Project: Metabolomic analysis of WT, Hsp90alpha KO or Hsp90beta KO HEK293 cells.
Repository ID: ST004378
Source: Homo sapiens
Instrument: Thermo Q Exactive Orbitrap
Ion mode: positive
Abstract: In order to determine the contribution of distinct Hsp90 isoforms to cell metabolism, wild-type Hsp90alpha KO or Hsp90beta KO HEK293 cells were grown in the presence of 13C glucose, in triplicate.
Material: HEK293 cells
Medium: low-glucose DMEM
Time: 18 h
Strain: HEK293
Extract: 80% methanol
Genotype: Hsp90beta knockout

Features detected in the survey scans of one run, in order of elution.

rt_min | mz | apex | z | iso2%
8.42 | 356.076 | 6.8e4 | - | -
8.42 | 333.060 | 5.6e4 | - | -
8.42 | 321.054 | 5.4e4 | - | -
8.42 | 102.131 | 3.4e4 | - | -
8.42 | 260.197 | 2.8e4 | - | -
8.42 | 181.163 | 2.8e4 | - | -
8.44 | 286.159 | 1.1e5 | - | -
8.44 | 280.139 | 5.5e4 | - | -
8.44 | 185.092 | 3.1e4 | - | -
8.44 | 170.117 | 2.9e4 | - | -
8.44 | 169.097 | 2.9e4 | - | -
8.46 | 136.076 | 2.9e5 | - | -
8.46 | 162.104 | 2.3e5 | - | -
8.46 | 258.991 | 4.7e4 | - | -
8.48 | 189.123 | 2.3e5 | 1 | -
8.48 | 211.105 | 1.1e5 | - | -
8.48 | 197.053 | 4.6e4 | - | -
8.48 | 153.066 | 3.8e4 | - | -
8.48 | 318.131 | 3.7e4 | - | -
8.48 | 242.163 | 3.7e4 | - | -
8.48 | 183.975 | 3.7e4 | - | -
8.48 | 311.983 | 3.3e4 | - | -
8.48 | 277.002 | 2.9e4 | - | -
8.48 | 195.996 | 2.9e4 | - | -
8.50 | 182.048 | 3.8e5 | - | -
8.50 | 226.012 | 7.4e4 | - | -
8.50 | 291.026 | 5.2e4 | - | -
8.50 | 310.176 | 4.9e4 | - | -
8.50 | 175.071 | 3.3e4 | - | -
8.50 | 148.993 | 3.1e4 | - | -
8.50 | 105.074 | 3.0e4 | - | -
8.50 | 169.079 | 3.0e4 | - | -
8.52 | 162.118 | 3.3e5 | - | -
8.52 | 162.123 | 1.1e5 | - | -
8.52 | 146.092 | 4.7e4 | - | -
8.52 | 80.948 | 3.3e4 | - | -
8.52 | 191.102 | 3.1e4 | - | -
8.52 | 188.128 | 2.9e4 | - | -
8.52 | 154.086 | 2.7e4 | - | -
8.54 | 128.953 | 6.6e4 | - | -
8.54 | 129.054 | 2.8e4 | - | -
8.56 | 142.948 | 9.8e4 | - | -
8.56 | 125.107 | 6.1e4 | - | -
8.56 | 180.886 | 4.0e4 | - | -
8.56 | 126.074 | 4.0e4 | - | -
8.56 | 225.029 | 3.6e4 | - | -
8.56 | 221.113 | 3.1e4 | - | -
8.56 | 222.196 | 3.0e4 | - | -
8.56 | 158.165 | 3.0e4 | - | -
8.56 | 251.185 | 3.0e4 | - | -
8.56 | 233.063 | 2.8e4 | - | -
8.58 | 163.109 | 2.8e5 | - | -
8.58 | 390.096 | 7.6e4 | - | -
8.58 | 377.069 | 7.4e4 | - | -
8.58 | 142.134 | 7.3e4 | - | -
8.58 | 168.099 | 7.2e4 | - | -
8.58 | 371.052 | 6.4e4 | - | -
8.58 | 464.133 | 4.6e4 | - | -
8.58 | 145.258 | 4.0e4 | - | -
8.58 | 87.044 | 3.7e4 | - | -
8.60 | 172.060 | 5.3e4 | - | -
8.60 | 540.087 | 4.8e4 | - | -
8.60 | 349.070 | 4.2e4 | - | -
8.60 | 285.128 | 3.2e4 | - | -
8.60 | 143.118 | 3.1e4 | - | -
8.60 | 138.102 | 2.8e4 | - | -
8.62 | 144.048 | 4.0e5 | - | -
8.62 | 343.233 | 2.2e5 | 1 | -
8.62 | 182.072 | 1.6e5 | - | -
8.62 | 104.110 | 1.5e5 | - | -
8.62 | 116.107 | 1.0e5 | - | -
8.62 | 104.103 | 9.7e4 | - | -
8.62 | 233.051 | 8.2e4 | - | -
8.62 | 185.021 | 7.4e4 | - | -
8.62 | 266.109 | 7.0e4 | - | -
8.62 | 274.187 | 5.5e4 | - | -
8.62 | 320.065 | 5.0e4 | - | -
8.62 | 279.038 | 4.7e4 | - | -
8.62 | 518.105 | 4.4e4 | - | -
8.62 | 162.059 | 3.9e4 | - | -
8.62 | 183.024 | 3.8e4 | - | -
8.62 | 162.129 | 3.8e4 | - | -
8.62 | 162.137 | 3.7e4 | - | -
8.62 | 376.117 | 3.4e4 | - | -
8.62 | 162.095 | 3.2e4 | - | -
8.62 | 242.019 | 3.2e4 | - | -
8.62 | 142.050 | 3.0e4 | - | -
8.62 | 331.002 | 3.0e4 | - | -
8.62 | 149.023 | 2.9e4 | - | -
8.64 | 189.087 | 3.5e5 | - | -
8.64 | 122.071 | 2.4e5 | - | -
8.64 | 166.051 | 1.3e5 | - | -
8.64 | 343.057 | 7.6e4 | - | -
8.64 | 182.068 | 7.5e4 | - | -
8.64 | 207.078 | 7.0e4 | - | -
8.64 | 184.045 | 6.9e4 | - | -
8.64 | 530.144 | 6.5e4 | - | -
8.64 | 144.065 | 6.0e4 | - | -
8.64 | 429.100 | 5.3e4 | - | -
8.64 | 286.053 | 4.2e4 | - | -
